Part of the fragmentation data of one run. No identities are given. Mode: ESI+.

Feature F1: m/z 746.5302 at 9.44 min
(184.072, 100),(603.538, 27),(175.132, 19),(604.540, 15),(447.294, 14),(621.419, 11),(389.254, 10),(563.387, 10),(185.075, 9),(331.214, 8),(726.164, 6),(117.087, 6),(157.099, 5),(725.829, 5),(157.121, 5),(233.174, 5),(605.545, 5),(506.339, 5)

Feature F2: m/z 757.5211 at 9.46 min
(757.520, 100),(184.073, 83),(613.557, 8),(185.075, 5),(614.565, 3)

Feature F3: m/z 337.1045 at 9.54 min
(337.103, 100),(184.887, 71),(72.081, 42)

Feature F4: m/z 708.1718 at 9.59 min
(708.171, 100),(184.072, 73),(706.482, 40),(692.659, 28),(280.266, 16),(175.133, 16),(505.333, 14),(117.090, 14),(108.085, 13),(389.254, 10),(706.155, 9),(157.118, 9),(99.082, 9),(262.254, 9),(447.293, 9),(341.298, 8),(563.380, 7),(674.652, 7)

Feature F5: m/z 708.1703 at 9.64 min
(184.073, 100),(708.170, 96),(692.660, 79),(706.150, 64),(280.265, 35),(175.133, 32),(117.089, 27),(706.476, 26),(157.121, 24),(166.127, 23),(137.106, 22),(298.276, 20),(505.335, 20),(262.250, 20),(693.654, 16),(87.045, 15),(340.291, 15),(108.084, 14)

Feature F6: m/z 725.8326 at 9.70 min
(725.832, 100),(337.275, 12),(339.288, 5),(681.490, 3),(164.008, 2),(338.275, 2),(184.072, 2),(279.270, 2),(392.297, 2),(120.965, 1),(284.813, 1),(587.554, 1),(380.742, 1),(390.272, 1),(561.523, 1),(97.066, 1),(307.291, 1),(685.431, 1)

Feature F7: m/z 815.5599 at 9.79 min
(815.565, 100),(184.073, 30),(190.904, 4),(185.074, 4)

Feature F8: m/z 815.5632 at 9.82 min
(815.564, 100),(184.073, 9),(284.816, 1),(725.831, 1),(185.078, 1)

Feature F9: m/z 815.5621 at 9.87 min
(815.563, 100),(184.072, 4),(117.090, 1)

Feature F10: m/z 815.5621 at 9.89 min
(815.562, 100),(184.072, 4),(813.652, 1)

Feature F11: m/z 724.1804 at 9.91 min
(337.275, 100),(184.070, 45),(339.289, 33),(722.557, 32),(164.007, 28),(683.493, 28),(681.486, 28),(685.430, 27),(120.964, 20),(563.541, 19),(684.508, 18),(682.480, 17),(97.097, 15),(294.318, 15),(603.919, 15),(361.272, 15),(392.296, 14)

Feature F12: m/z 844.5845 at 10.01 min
(844.581, 100),(264.270, 22),(265.273, 10),(823.724, 5),(661.673, 3),(282.283, 2),(642.644, 2)

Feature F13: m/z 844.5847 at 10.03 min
(844.583, 100),(264.267, 21),(265.272, 8),(661.669, 3),(282.282, 3),(252.267, 3),(283.280, 3),(292.299, 3),(823.729, 2),(660.663, 2),(184.072, 2),(643.660, 2),(642.658, 1),(822.731, 1),(397.427, 1),(679.470, 1)

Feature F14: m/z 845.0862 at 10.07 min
(845.086, 100),(264.269, 9),(843.574, 9),(265.270, 4),(661.672, 2),(823.723, 2),(662.675, 2),(282.277, 1),(252.268, 1),(184.072, 1),(824.735, 1)

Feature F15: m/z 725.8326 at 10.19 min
(725.830, 100),(337.276, 10),(683.500, 6),(164.009, 5),(117.090, 5),(184.073, 5),(685.439, 4),(684.505, 4),(589.562, 3),(423.270, 3),(87.043, 3),(339.288, 3),(563.548, 2),(392.288, 2),(338.276, 2),(190.901, 2),(681.472, 2)

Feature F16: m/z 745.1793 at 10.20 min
(745.182, 100),(184.073, 49),(190.901, 5),(725.829, 4),(603.534, 4),(107.966, 4)

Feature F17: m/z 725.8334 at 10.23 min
(725.827, 100),(337.275, 15),(589.560, 6),(339.291, 6),(87.042, 6),(683.484, 5),(447.291, 5),(175.135, 5),(164.006, 5),(157.123, 5),(563.537, 4),(338.275, 4),(685.429, 4),(99.080, 4),(684.516, 3),(587.535, 3),(723.571, 3)

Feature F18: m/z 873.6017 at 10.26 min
(873.604, 100),(871.593, 2),(190.899, 2)

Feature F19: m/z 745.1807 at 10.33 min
(745.178, 100),(184.072, 19),(496.327, 2)

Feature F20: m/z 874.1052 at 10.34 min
(874.107, 100),(872.595, 5),(190.901, 1)

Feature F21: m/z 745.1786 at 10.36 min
(745.179, 100),(184.073, 8),(281.050, 2)

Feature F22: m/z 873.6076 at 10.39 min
(873.602, 100),(190.901, 4)

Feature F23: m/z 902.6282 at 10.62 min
(902.625, 100),(903.127, 82),(901.611, 3)

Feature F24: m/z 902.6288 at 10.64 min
(903.128, 100),(902.624, 85)

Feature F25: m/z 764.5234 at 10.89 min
(764.528, 100),(115.963, 6)

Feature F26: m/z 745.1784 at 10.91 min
(745.179, 100),(184.075, 11),(233.171, 7),(108.084, 6),(175.129, 4),(195.148, 4),(137.103, 3),(115.076, 3),(157.122, 3),(677.441, 3),(117.090, 3)

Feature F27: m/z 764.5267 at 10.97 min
(764.526, 100),(351.225, 3),(117.959, 2),(203.090, 2)

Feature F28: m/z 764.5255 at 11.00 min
(764.527, 100),(737.509, 2)

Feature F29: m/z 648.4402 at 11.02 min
(648.443, 100),(337.100, 3),(119.953, 3),(117.958, 2),(115.963, 2)

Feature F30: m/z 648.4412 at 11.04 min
(648.441, 100),(337.103, 2),(115.963, 2)

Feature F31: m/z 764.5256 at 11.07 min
(764.527, 100),(496.331, 1),(175.133, 1),(467.309, 1),(438.281, 1),(351.225, 1),(447.304, 1),(158.983, 1),(175.070, 1)

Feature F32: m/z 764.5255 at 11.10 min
(764.526, 100),(99.079, 1),(186.124, 1),(467.318, 1),(190.903, 1),(438.785, 1),(738.514, 1),(496.325, 1),(762.857, 1),(380.740, 1),(737.513, 1),(762.502, 1),(117.089, 1)

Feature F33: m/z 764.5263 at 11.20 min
(764.526, 100),(438.289, 1),(467.304, 1)

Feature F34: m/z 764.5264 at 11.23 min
(764.526, 100),(764.192, 87),(764.862, 78),(763.884, 1),(764.329, 1),(764.960, 1),(763.987, 1),(764.743, 1),(763.514, 1),(764.698, 1),(763.649, 1)

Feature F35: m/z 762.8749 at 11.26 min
(759.555, 100),(622.032, 86),(380.260, 78),(721.645, 76),(409.267, 75),(496.324, 75)

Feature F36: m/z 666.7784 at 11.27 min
(666.782, 100),(664.463, 29)

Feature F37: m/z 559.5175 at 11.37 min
(559.519, 100),(557.442, 2)

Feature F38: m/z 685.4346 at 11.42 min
(685.439, 100),(667.460, 18),(667.796, 10),(668.133, 7),(683.426, 5),(158.960, 5),(683.545, 4)

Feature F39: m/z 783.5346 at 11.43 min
(783.539, 100),(764.190, 33),(764.525, 26),(765.201, 16),(764.860, 15),(781.192, 11),(226.951, 5),(129.984, 5)

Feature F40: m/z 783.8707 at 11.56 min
(783.875, 100),(764.192, 11),(764.532, 11),(764.865, 7),(781.191, 5),(765.190, 4),(782.189, 4),(158.963, 3),(226.953, 3),(409.267, 3)

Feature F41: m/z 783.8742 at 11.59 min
(783.873, 100),(764.195, 8),(764.520, 6),(764.861, 6),(782.187, 5),(781.197, 3),(216.927, 2),(158.960, 2),(265.964, 2)

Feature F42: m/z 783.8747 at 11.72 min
(783.873, 100),(781.186, 2),(216.921, 2),(782.194, 1),(226.949, 1),(764.855, 1),(200.949, 1),(765.191, 1)

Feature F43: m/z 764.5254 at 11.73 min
(764.527, 100),(226.950, 11),(216.920, 6),(687.132, 4),(270.976, 4)

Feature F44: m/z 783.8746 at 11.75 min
(783.873, 100),(226.950, 2),(781.189, 1),(764.192, 1),(782.164, 1),(583.397, 1)

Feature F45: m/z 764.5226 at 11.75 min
(764.526, 100),(226.951, 19),(686.805, 10),(129.985, 8),(158.964, 7),(409.770, 5)

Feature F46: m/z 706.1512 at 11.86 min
(706.151, 100),(687.135, 21),(686.797, 18),(226.952, 18),(687.471, 13),(158.963, 10),(265.967, 7),(218.919, 7),(132.986, 5)

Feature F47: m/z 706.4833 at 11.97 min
(706.484, 100),(158.962, 4),(216.922, 3),(687.132, 2),(226.948, 2),(563.539, 1),(132.984, 1),(344.856, 1)

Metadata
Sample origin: Homo sapiens
MS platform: maXis
Preparation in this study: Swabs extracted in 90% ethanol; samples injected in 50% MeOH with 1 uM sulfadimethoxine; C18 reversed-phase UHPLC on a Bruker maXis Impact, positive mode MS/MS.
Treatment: after probiotic supplement
Clinical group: pregnant
Material: vaginal swab
Method: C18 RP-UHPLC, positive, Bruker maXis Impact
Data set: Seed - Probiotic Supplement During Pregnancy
